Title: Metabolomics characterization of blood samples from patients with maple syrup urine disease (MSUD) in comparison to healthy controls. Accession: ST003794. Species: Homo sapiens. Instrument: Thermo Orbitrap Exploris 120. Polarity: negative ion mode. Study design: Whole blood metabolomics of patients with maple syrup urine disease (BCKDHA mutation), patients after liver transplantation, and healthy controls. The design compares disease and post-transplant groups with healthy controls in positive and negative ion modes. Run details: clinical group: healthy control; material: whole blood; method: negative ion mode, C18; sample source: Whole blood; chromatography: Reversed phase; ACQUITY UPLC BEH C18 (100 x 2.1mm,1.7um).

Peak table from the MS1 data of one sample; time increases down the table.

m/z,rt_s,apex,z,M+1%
361.3113,172,6.7e4,-,-
238.9688,172,6.6e4,-,-
778.5962,172,5.9e4,-,-
205.0140,172,5.1e4,-,-
796.5134,172,4.7e4,-,-
909.5670,172,4.7e4,-,-
842.6472,172,4.7e4,-,-
247.0418,172,4.6e4,-,-
509.3306,172,1.3e5,-,-
241.0565,172,6.4e4,-,-
579.5000,173,1.5e5,-,-
561.3799,173,1.3e5,1,44
240.0593,173,8.5e4,-,-
129.0557,173,7.1e4,-,-
543.4419,173,6.2e4,-,-
159.1027,173,4.9e4,-,-
283.2560,173,3.4e5,-,-
147.9588,173,1.8e5,-,-
849.6313,173,9.9e4,-,-
381.3375,173,7.1e4,-,-
799.5306,173,5.4e4,-,-
708.4975,173,4.4e4,-,-
406.3080,173,4.7e5,-,-
908.5634,173,9.3e4,-,-
411.3480,173,9.0e4,-,-
773.5816,173,7.2e4,-,-
793.5581,173,5.8e4,-,-
144.0316,173,5.4e4,-,-
224.0280,173,4.6e4,-,-
159.0280,173,4.6e4,-,-
707.5945,174,5.4e4,-,-
317.2506,174,5.2e4,-,-
424.3880,174,4.6e4,-,-
790.5388,174,2.5e5,-,-
920.6317,174,7.5e4,1,48
211.1340,174,6.9e4,-,-
387.3269,174,1.4e5,-,-
620.4526,174,1.9e5,-,-
733.5500,174,1.8e5,1,56
423.3844,174,1.3e5,-,-
505.4265,174,8.3e4,-,-
156.9447,174,6.1e4,-,-
749.5722,175,1.1e5,-,-
829.5701,175,7.6e4,-,-
589.4839,175,5.6e4,-,-
149.0343,175,4.9e4,-,-
667.4725,175,4.9e4,-,-
149.0096,175,4.5e4,-,-
772.5289,175,7.4e5,1,54
780.5195,175,4.5e4,-,-
158.9391,175,8.1e5,-,-
595.5421,175,4.0e5,1,42
84.9475,175,2.4e5,-,-
598.5167,175,1.2e5,1,49
323.2956,175,1.0e5,-,-
525.3799,175,6.7e4,-,-
706.6356,175,6.1e4,-,-
827.5206,175,5.7e4,-,-
82.9463,175,5.2e4,-,-
361.2576,175,4.7e4,-,-
143.9914,175,4.4e4,-,-
381.3738,175,1.5e5,-,-
551.4685,175,1.3e5,-,-
581.5268,175,1.1e5,-,-
621.4566,175,9.0e4,-,-
218.9581,175,5.2e4,-,-
130.0874,175,4.8e4,-,-
846.5268,176,1.1e5,1,64
748.5192,176,1.6e5,-,-
820.5111,176,1.5e5,1,56
85.0590,176,9.6e4,-,-
407.3097,176,8.3e4,-,-
467.3005,176,7.8e4,-,-
467.3110,176,7.7e4,-,-
707.5025,176,5.9e4,-,-
82.1684,176,1.2e5,-,-
433.3689,176,8.8e4,-,-
818.5335,176,5.4e4,-,-
86.2849,176,5.2e4,-,-
522.3229,176,4.9e4,-,-
187.1340,176,4.6e4,-,-
432.0208,176,4.4e4,-,-
82.0569,176,3.3e5,-,-
867.6595,176,1.2e5,-,-
87.6166,176,8.9e4,-,-
168.0302,176,6.1e4,-,-
580.5033,176,4.7e4,-,-
115.9207,177,6.0e5,-,-
744.5560,177,4.9e5,1,60
125.9002,177,5.1e4,-,-
297.2800,177,5.3e5,1,20
492.3626,177,1.2e5,-,-
255.2242,177,7.0e4,-,-
93.0615,177,5.9e4,-,-
299.1490,177,4.7e4,-,-
150.0019,177,4.3e4,-,-
120.0316,177,4.6e5,-,-
90.0593,177,3.9e5,-,-
801.5038,177,1.0e5,-,-
753.5658,177,9.9e4,-,-
